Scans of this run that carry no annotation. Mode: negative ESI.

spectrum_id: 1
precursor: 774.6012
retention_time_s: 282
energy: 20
mass_to_charge: [110.986, 112.988, 478.361, 523.523, 578.577, 762.170, 774.598]
I: [515, 12, 12, 12, 14, 81, 1000]

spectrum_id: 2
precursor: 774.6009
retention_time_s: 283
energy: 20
mass_to_charge: [110.985, 406.653, 774.596]
I: [495, 12, 1000]

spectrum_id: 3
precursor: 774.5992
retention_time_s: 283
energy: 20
mass_to_charge: [110.984, 636.189, 688.528, 774.598]
I: [542, 18, 11, 1000]

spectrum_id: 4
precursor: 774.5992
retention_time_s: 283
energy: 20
mass_to_charge: [110.985, 761.237, 774.600]
I: [575, 16, 1000]

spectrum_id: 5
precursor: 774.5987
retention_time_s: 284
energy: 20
mass_to_charge: [109.090, 110.985, 111.991, 774.599]
I: [28, 442, 18, 1000]

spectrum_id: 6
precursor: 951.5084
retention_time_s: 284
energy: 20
mass_to_charge: [369.228, 482.153, 540.171, 541.162, 542.172, 552.562, 554.177, 555.186, 556.200, 557.200, 557.434, 626.194, 626.230, 627.195, 628.209, 905.499, 906.530, 951.517]
I: [26, 37, 70, 102, 26, 28, 155, 442, 143, 46, 30, 105, 55, 55, 76, 64, 29, 1000]

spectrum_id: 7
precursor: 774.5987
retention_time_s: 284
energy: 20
mass_to_charge: [110.985, 111.985, 774.603]
I: [506, 15, 1000]

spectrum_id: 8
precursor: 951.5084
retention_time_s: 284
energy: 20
mass_to_charge: [509.194, 540.171, 541.172, 542.178, 549.180, 551.191, 553.164, 554.189, 555.187, 556.191, 557.185, 626.200, 627.202, 628.215, 905.511, 906.511, 908.521, 951.510]
I: [26, 187, 158, 111, 37, 50, 25, 109, 373, 274, 92, 65, 217, 46, 99, 56, 25, 1000]

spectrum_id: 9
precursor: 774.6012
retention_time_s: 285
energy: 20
mass_to_charge: [110.985, 321.287, 774.603]
I: [557, 19, 1000]

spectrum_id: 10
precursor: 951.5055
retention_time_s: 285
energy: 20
mass_to_charge: [484.149, 497.186, 540.160, 541.173, 542.160, 554.155, 555.184, 556.185, 556.228, 556.380, 557.192, 626.210, 627.213, 905.503, 906.486, 906.536, 907.504, 951.510]
I: [39, 56, 195, 41, 42, 69, 457, 150, 36, 37, 87, 123, 98, 88, 38, 89, 77, 1000]

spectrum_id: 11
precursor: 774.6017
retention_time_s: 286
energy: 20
mass_to_charge: [110.983, 111.133, 383.341, 390.235, 774.601]
I: [569, 19, 14, 19, 1000]

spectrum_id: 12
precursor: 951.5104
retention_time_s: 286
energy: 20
mass_to_charge: [486.729, 497.205, 540.161, 541.163, 542.174, 554.182, 555.182, 555.239, 556.200, 556.443, 557.203, 626.201, 627.197, 628.215, 905.510, 906.517, 907.493, 951.505]
I: [69, 53, 200, 77, 58, 124, 530, 43, 264, 46, 109, 144, 70, 45, 113, 43, 54, 1000]

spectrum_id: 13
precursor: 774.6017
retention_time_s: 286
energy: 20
mass_to_charge: [110.985, 111.987, 764.340, 774.602]
I: [450, 23, 10, 1000]

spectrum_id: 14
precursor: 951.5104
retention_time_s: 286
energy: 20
mass_to_charge: [540.167, 542.173, 551.177, 553.172, 554.174, 555.190, 556.186, 557.192, 568.203, 609.207, 626.201, 627.203, 628.201, 790.510, 905.485, 906.472, 907.503, 951.503]
I: [126, 28, 46, 48, 146, 359, 147, 51, 89, 40, 87, 89, 80, 39, 88, 113, 74, 1000]

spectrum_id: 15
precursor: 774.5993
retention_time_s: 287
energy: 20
mass_to_charge: [110.984, 111.025, 112.989, 372.242, 774.601]
I: [522, 24, 11, 12, 1000]

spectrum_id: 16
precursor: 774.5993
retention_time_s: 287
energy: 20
mass_to_charge: [110.985, 111.994, 372.216, 383.362, 774.601]
I: [431, 14, 10, 12, 1000]

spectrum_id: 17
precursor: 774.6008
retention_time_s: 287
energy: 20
mass_to_charge: [110.984, 390.244, 425.831, 774.602]
I: [394, 11, 25, 1000]

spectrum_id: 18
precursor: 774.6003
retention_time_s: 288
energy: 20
mass_to_charge: [109.090, 110.985, 209.883, 255.239, 390.257, 603.046, 621.259, 774.600]
I: [32, 445, 36, 15, 13, 11, 11, 1000]

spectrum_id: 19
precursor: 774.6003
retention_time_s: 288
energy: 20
mass_to_charge: [110.985, 111.983, 390.253, 559.997, 774.601]
I: [419, 12, 10, 12, 1000]

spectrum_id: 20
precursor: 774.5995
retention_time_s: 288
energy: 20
mass_to_charge: [110.984, 281.248, 572.210, 743.595, 761.521, 774.596]
I: [475, 21, 12, 13, 38, 1000]

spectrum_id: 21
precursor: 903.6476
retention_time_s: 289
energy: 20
mass_to_charge: [99.911, 204.804, 319.174, 509.197, 517.215, 614.575, 834.081, 840.642, 842.677, 903.658]
I: [48, 61, 61, 50, 44, 55, 44, 162, 61, 1000]

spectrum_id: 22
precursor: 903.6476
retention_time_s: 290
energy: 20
mass_to_charge: [179.059, 514.303, 604.649, 840.618, 840.682, 841.660, 868.572, 903.650]
I: [28, 39, 31, 29, 60, 48, 48, 1000]

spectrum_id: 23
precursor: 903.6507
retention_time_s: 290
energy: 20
mass_to_charge: [119.036, 178.840, 381.332, 436.389, 437.391, 474.319, 519.242, 660.618, 814.640, 840.676, 842.662, 903.649]
I: [133, 34, 36, 94, 86, 29, 60, 174, 154, 133, 125, 1000]

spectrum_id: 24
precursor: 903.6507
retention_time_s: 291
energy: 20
mass_to_charge: [476.210, 493.575, 502.333, 814.658, 841.627, 886.614, 887.950, 903.663]
I: [54, 41, 50, 52, 54, 43, 39, 1000]

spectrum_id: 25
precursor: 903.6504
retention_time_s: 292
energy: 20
mass_to_charge: [264.970, 840.650, 841.675, 842.430, 868.590, 903.655]
I: [53, 114, 29, 40, 40, 1000]

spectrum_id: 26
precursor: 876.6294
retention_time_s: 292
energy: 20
mass_to_charge: [101.026, 125.027, 143.035, 179.056, 377.348, 381.344, 436.380, 437.386, 678.595, 679.553, 840.653, 841.583, 841.652, 841.739, 842.684, 843.637, 843.689, 876.623]
I: [47, 35, 52, 53, 34, 79, 428, 67, 45, 44, 1000, 47, 549, 29, 217, 53, 40, 870]

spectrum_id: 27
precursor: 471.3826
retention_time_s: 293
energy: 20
mass_to_charge: [117.032, 118.041, 118.052, 119.050, 119.058, 120.054, 127.092, 145.029, 146.027, 163.030, 163.050, 164.043, 304.933, 427.388, 471.380]
I: [67, 143, 75, 70, 29, 29, 12, 420, 17, 9, 19, 19, 9, 14, 1000]

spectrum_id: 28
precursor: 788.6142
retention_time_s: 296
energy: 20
mass_to_charge: [110.985, 111.979, 143.167, 152.991, 373.667, 390.248, 552.177, 593.429, 670.408, 750.508, 774.822, 788.613]
I: [527, 13, 12, 11, 11, 19, 18, 13, 14, 18, 12, 1000]

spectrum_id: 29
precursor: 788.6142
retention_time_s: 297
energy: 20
mass_to_charge: [110.984, 111.990, 270.927, 281.245, 294.329, 311.289, 314.155, 335.919, 351.372, 369.185, 527.289, 600.453, 676.630, 680.815, 772.130, 788.614]
I: [331, 39, 72, 17, 17, 9, 11, 10, 11, 11, 10, 40, 15, 22, 14, 1000]

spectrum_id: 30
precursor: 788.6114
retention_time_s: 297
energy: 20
mass_to_charge: [110.984, 111.983, 183.142, 316.074, 393.215, 470.346, 788.616]
I: [500, 13, 13, 17, 12, 12, 1000]

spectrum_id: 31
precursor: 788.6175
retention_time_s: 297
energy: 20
mass_to_charge: [110.984, 111.979, 132.940, 178.883, 373.240, 559.233, 757.600, 764.646, 788.620]
I: [352, 17, 8, 10, 21, 7, 10, 11, 1000]

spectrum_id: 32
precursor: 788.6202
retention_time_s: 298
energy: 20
mass_to_charge: [110.984, 149.187, 178.883, 193.201, 788.616]
I: [436, 15, 10, 14, 1000]

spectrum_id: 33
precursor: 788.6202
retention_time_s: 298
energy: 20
mass_to_charge: [110.984, 352.358, 547.693, 599.801, 788.621]
I: [623, 15, 13, 49, 1000]

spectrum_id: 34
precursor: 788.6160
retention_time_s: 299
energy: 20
mass_to_charge: [110.984, 125.092, 164.928, 256.288, 277.211, 305.241, 517.329, 564.712, 578.959, 788.609]
I: [344, 9, 13, 7, 13, 9, 7, 7, 14, 1000]

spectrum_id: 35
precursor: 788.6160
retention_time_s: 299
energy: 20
mass_to_charge: [110.987, 111.987, 178.882, 226.918, 355.038, 589.473, 788.619]
I: [432, 12, 14, 9, 21, 16, 1000]

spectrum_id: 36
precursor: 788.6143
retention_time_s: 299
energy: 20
mass_to_charge: [110.975, 110.985, 111.978, 211.987, 246.928, 270.941, 277.208, 309.195, 363.329, 454.187, 459.364, 462.122, 479.744, 753.449, 754.379, 788.613]
I: [45, 321, 93, 11, 15, 14, 15, 11, 31, 11, 18, 15, 12, 21, 11, 1000]

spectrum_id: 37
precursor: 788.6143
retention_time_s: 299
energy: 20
mass_to_charge: [110.980, 110.989, 270.937, 277.215, 315.235, 358.208, 452.400, 528.150, 740.547, 788.626]
I: [180, 124, 11, 9, 9, 9, 10, 10, 9, 1000]

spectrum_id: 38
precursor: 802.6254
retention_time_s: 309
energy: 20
mass_to_charge: [110.933, 110.984, 139.027, 166.026, 280.242, 392.249, 411.372, 412.396, 483.264, 507.655, 689.192, 742.552, 789.840, 802.633]
I: [12, 362, 10, 7, 11, 9, 7, 8, 14, 9, 14, 14, 13, 1000]

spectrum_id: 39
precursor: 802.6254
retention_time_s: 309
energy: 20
mass_to_charge: [110.984, 238.731, 279.235, 412.384, 520.284, 544.208, 802.631]
I: [394, 9, 40, 11, 8, 17, 1000]

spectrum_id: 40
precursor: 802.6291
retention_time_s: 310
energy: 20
mass_to_charge: [110.986, 277.216, 723.584, 802.632]
I: [713, 16, 14, 1000]

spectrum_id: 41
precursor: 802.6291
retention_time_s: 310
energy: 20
mass_to_charge: [110.986, 111.983, 224.072, 277.221, 279.248, 291.191, 411.399, 695.790, 802.634]
I: [277, 13, 6, 10, 9, 6, 8, 11, 1000]

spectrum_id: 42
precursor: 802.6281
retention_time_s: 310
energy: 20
mass_to_charge: [110.983, 365.142, 411.390, 802.627]
I: [496, 51, 14, 1000]

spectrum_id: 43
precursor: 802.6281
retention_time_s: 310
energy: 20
mass_to_charge: [110.985, 391.239, 629.229, 795.240, 802.631]
I: [539, 12, 11, 11, 1000]

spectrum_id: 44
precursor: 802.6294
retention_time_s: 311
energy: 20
mass_to_charge: [110.984, 111.066, 111.988, 782.553, 802.633]
I: [478, 20, 15, 10, 1000]

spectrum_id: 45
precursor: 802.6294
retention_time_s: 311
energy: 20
mass_to_charge: [110.984, 334.163, 411.366, 519.805, 802.628]
I: [364, 10, 10, 9, 1000]

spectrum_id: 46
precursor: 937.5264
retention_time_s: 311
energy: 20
mass_to_charge: [509.191, 526.190, 527.192, 528.182, 536.194, 540.192, 541.208, 542.215, 543.192, 543.230, 595.219, 612.214, 613.232, 891.538, 891.581, 892.517, 893.534, 937.525]
I: [10, 127, 53, 26, 32, 59, 336, 175, 17, 16, 12, 45, 36, 42, 12, 45, 48, 1000]

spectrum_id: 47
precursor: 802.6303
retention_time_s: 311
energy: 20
mass_to_charge: [110.984, 802.627]
I: [396, 1000]

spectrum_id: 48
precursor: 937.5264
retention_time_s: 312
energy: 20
mass_to_charge: [526.181, 526.565, 527.187, 528.186, 540.207, 541.208, 542.208, 543.207, 596.208, 612.221, 613.202, 613.231, 614.239, 891.509, 892.523, 893.538, 894.524, 937.531]
I: [135, 18, 70, 38, 86, 432, 189, 59, 21, 99, 21, 53, 46, 60, 49, 32, 20, 1000]

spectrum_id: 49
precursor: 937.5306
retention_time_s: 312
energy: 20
mass_to_charge: [509.184, 526.184, 527.195, 528.187, 536.198, 537.212, 540.203, 541.209, 542.207, 543.208, 612.229, 613.228, 614.228, 891.526, 892.527, 893.538, 894.582, 937.529]
I: [10, 122, 81, 24, 15, 25, 96, 307, 150, 66, 63, 81, 55, 102, 52, 20, 13, 1000]

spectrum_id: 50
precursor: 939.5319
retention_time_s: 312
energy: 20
mass_to_charge: [526.185, 527.188, 528.183, 540.198, 541.208, 542.211, 543.212, 544.216, 612.219, 613.222, 614.229, 614.356, 615.232, 891.535, 892.529, 893.531, 937.532, 939.534]
I: [131, 103, 76, 55, 277, 265, 176, 37, 23, 84, 78, 24, 25, 28, 93, 73, 519, 1000]

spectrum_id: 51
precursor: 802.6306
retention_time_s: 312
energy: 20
mass_to_charge: [110.986, 475.961, 770.608, 802.626]
I: [353, 26, 21, 1000]

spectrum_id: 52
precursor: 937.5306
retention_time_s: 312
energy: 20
mass_to_charge: [483.206, 526.187, 527.186, 528.185, 539.188, 540.198, 541.207, 542.210, 543.206, 612.221, 612.291, 613.226, 614.208, 614.246, 891.523, 892.519, 893.524, 937.527]
I: [15, 106, 45, 16, 11, 72, 319, 125, 52, 42, 10, 40, 10, 13, 94, 63, 40, 1000]

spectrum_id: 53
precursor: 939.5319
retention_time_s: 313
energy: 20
mass_to_charge: [526.183, 527.191, 528.187, 539.208, 540.204, 541.204, 542.207, 543.214, 544.211, 612.224, 613.228, 614.228, 891.520, 892.529, 893.534, 894.529, 937.533, 939.531]
I: [163, 81, 62, 27, 69, 321, 316, 168, 56, 43, 63, 62, 47, 89, 82, 45, 523, 1000]

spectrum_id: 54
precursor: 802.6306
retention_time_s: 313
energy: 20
mass_to_charge: [110.987, 111.062, 279.233, 408.265, 415.231, 744.520, 802.624]
I: [417, 76, 24, 51, 23, 110, 1000]

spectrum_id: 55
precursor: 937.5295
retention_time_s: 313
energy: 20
mass_to_charge: [483.197, 526.184, 527.186, 528.184, 536.201, 537.214, 539.186, 540.200, 541.204, 542.208, 543.211, 612.221, 613.230, 614.229, 891.518, 892.529, 893.524, 937.527]
I: [17, 150, 66, 43, 15, 14, 27, 67, 378, 143, 69, 48, 50, 35, 78, 51, 51, 1000]

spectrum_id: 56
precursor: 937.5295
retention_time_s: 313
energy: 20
mass_to_charge: [483.198, 526.187, 527.185, 528.193, 539.197, 540.198, 541.208, 542.209, 543.202, 543.241, 612.225, 613.227, 614.231, 891.525, 892.483, 892.535, 893.527, 937.531]
I: [12, 140, 65, 18, 13, 59, 283, 139, 65, 12, 43, 47, 28, 82, 22, 48, 34, 1000]

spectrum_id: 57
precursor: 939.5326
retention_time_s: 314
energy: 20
mass_to_charge: [526.186, 527.188, 528.181, 540.197, 541.207, 542.209, 543.208, 544.214, 612.223, 613.234, 614.221, 615.232, 891.521, 892.525, 893.533, 894.529, 937.529, 939.532]
I: [123, 137, 85, 75, 291, 315, 165, 41, 48, 61, 59, 28, 37, 120, 64, 40, 504, 1000]

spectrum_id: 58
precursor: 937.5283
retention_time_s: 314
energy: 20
mass_to_charge: [468.196, 526.186, 527.186, 528.186, 536.207, 539.193, 540.199, 541.206, 542.210, 543.211, 612.221, 613.224, 614.231, 615.233, 891.522, 892.529, 893.526, 937.529]
I: [10, 143, 62, 15, 10, 16, 57, 297, 153, 58, 50, 56, 33, 14, 72, 60, 39, 1000]

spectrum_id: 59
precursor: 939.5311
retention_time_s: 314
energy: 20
mass_to_charge: [526.186, 527.187, 528.184, 540.196, 541.208, 542.213, 543.207, 544.208, 612.217, 613.230, 614.228, 615.234, 891.499, 892.526, 893.533, 894.535, 937.530, 939.530]
I: [117, 103, 69, 64, 251, 282, 161, 37, 37, 66, 55, 28, 32, 118, 73, 31, 492, 1000]

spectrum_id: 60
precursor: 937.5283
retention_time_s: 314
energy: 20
mass_to_charge: [509.186, 526.184, 527.186, 528.190, 537.211, 539.188, 540.200, 541.207, 542.210, 543.210, 596.217, 612.225, 613.225, 614.226, 891.523, 892.524, 893.524, 937.528]
I: [10, 120, 66, 27, 10, 13, 78, 313, 151, 44, 11, 47, 60, 30, 78, 64, 34, 1000]

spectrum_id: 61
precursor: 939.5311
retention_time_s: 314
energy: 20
mass_to_charge: [526.184, 527.187, 528.182, 540.204, 541.206, 542.208, 543.208, 544.206, 612.223, 613.222, 614.228, 615.233, 891.525, 892.526, 893.521, 894.521, 937.531, 939.530]
I: [135, 98, 76, 81, 311, 284, 171, 38, 35, 76, 72, 35, 54, 88, 62, 23, 495, 1000]

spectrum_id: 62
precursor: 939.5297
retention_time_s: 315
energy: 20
mass_to_charge: [526.186, 527.189, 528.187, 540.197, 541.207, 542.209, 543.207, 544.212, 612.218, 613.222, 614.232, 615.231, 891.530, 892.532, 893.527, 894.533, 937.531, 939.533]
I: [119, 127, 81, 74, 306, 303, 152, 38, 38, 75, 54, 37, 41, 111, 84, 27, 535, 1000]

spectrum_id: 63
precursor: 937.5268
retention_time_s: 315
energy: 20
mass_to_charge: [468.179, 483.203, 526.184, 527.187, 528.190, 539.193, 540.199, 541.206, 542.210, 543.208, 563.187, 612.220, 613.228, 614.229, 891.525, 892.528, 893.523, 937.530]
I: [8, 12, 112, 55, 28, 11, 65, 265, 124, 56, 9, 50, 57, 28, 74, 48, 34, 1000]

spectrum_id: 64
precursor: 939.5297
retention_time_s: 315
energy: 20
mass_to_charge: [526.182, 527.185, 528.189, 540.203, 541.205, 542.211, 543.209, 544.211, 612.224, 613.226, 614.230, 615.233, 891.516, 892.524, 893.527, 894.535, 937.529, 939.532]
I: [127, 107, 62, 67, 285, 287, 158, 33, 46, 68, 66, 29, 43, 100, 91, 34, 524, 1000]

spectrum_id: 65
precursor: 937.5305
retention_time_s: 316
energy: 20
mass_to_charge: [483.202, 526.184, 527.190, 528.181, 536.201, 538.217, 539.198, 540.203, 541.209, 542.210, 543.211, 612.221, 613.229, 614.231, 891.525, 892.534, 893.525, 937.531]
I: [15, 120, 68, 22, 10, 10, 18, 68, 297, 128, 49, 42, 53, 31, 82, 56, 39, 1000]

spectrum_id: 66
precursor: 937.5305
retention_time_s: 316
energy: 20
mass_to_charge: [526.184, 527.181, 528.191, 537.210, 539.197, 540.198, 541.208, 542.210, 543.206, 595.227, 612.223, 613.227, 614.224, 891.524, 892.527, 893.531, 894.540, 937.529]
I: [134, 63, 16, 9, 13, 72, 286, 137, 54, 15, 51, 55, 22, 79, 57, 28, 9, 1000]

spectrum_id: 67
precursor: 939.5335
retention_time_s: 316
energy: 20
mass_to_charge: [526.184, 527.189, 528.172, 528.200, 540.199, 541.206, 542.208, 543.207, 544.220, 612.221, 613.223, 614.231, 891.518, 892.525, 893.529, 894.529, 937.525, 939.531]
I: [132, 150, 50, 29, 57, 263, 280, 165, 27, 36, 69, 66, 50, 118, 68, 39, 543, 1000]

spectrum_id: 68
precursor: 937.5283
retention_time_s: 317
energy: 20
mass_to_charge: [483.205, 509.183, 526.185, 527.185, 528.193, 536.206, 540.202, 541.206, 542.209, 543.210, 612.220, 613.226, 614.234, 615.222, 891.527, 892.532, 893.530, 937.527]
I: [17, 12, 125, 65, 26, 12, 60, 331, 145, 50, 57, 61, 29, 12, 80, 60, 42, 1000]

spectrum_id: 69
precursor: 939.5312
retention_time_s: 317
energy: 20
mass_to_charge: [526.185, 527.185, 528.188, 537.208, 540.202, 541.208, 542.210, 543.211, 544.214, 612.222, 613.225, 614.227, 615.239, 891.522, 892.525, 893.528, 937.531, 939.532]
I: [117, 152, 60, 26, 92, 370, 373, 211, 52, 42, 106, 66, 28, 50, 107, 59, 643, 1000]

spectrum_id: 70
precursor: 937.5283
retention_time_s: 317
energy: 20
mass_to_charge: [526.187, 527.186, 528.192, 536.204, 537.221, 539.189, 540.203, 541.207, 542.210, 543.211, 612.219, 613.228, 614.220, 891.521, 892.528, 893.511, 894.510, 937.531]
I: [143, 64, 27, 10, 11, 19, 73, 296, 150, 59, 35, 69, 36, 79, 64, 39, 11, 1000]

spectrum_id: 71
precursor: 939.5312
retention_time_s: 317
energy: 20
mass_to_charge: [483.211, 526.186, 527.182, 528.187, 540.199, 541.206, 542.209, 543.209, 612.233, 613.227, 614.222, 615.232, 891.527, 892.520, 893.529, 894.532, 937.529, 939.536]
I: [27, 79, 97, 77, 82, 204, 232, 112, 30, 68, 48, 40, 35, 84, 57, 33, 533, 1000]

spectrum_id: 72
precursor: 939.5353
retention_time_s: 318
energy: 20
mass_to_charge: [526.180, 527.190, 528.187, 529.186, 539.195, 540.208, 541.209, 542.211, 543.208, 544.208, 612.221, 613.233, 614.231, 891.515, 892.539, 893.528, 937.533, 939.535]
I: [122, 124, 61, 29, 26, 78, 308, 260, 156, 35, 31, 69, 49, 42, 111, 86, 530, 1000]

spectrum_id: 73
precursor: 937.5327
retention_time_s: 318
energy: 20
mass_to_charge: [483.205, 526.182, 527.189, 528.188, 537.219, 539.194, 540.199, 541.209, 542.207, 543.206, 612.218, 613.225, 614.233, 615.241, 891.521, 892.536, 893.521, 937.532]
I: [8, 102, 50, 13, 18, 23, 72, 313, 160, 38, 49, 61, 31, 8, 78, 68, 21, 1000]

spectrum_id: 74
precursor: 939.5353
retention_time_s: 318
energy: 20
mass_to_charge: [526.184, 527.187, 528.184, 529.191, 540.198, 541.208, 542.207, 543.208, 544.208, 612.225, 613.230, 614.229, 615.237, 891.530, 892.526, 893.524, 937.537, 939.534]
I: [149, 112, 70, 21, 68, 263, 295, 146, 32, 44, 58, 55, 25, 54, 124, 82, 644, 1000]

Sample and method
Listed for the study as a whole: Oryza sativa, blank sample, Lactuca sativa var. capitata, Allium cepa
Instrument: Waters Xevo G2 Q-Tof
Sample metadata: organism: Eutrema japonicum; tissue: leaf, stem
Project: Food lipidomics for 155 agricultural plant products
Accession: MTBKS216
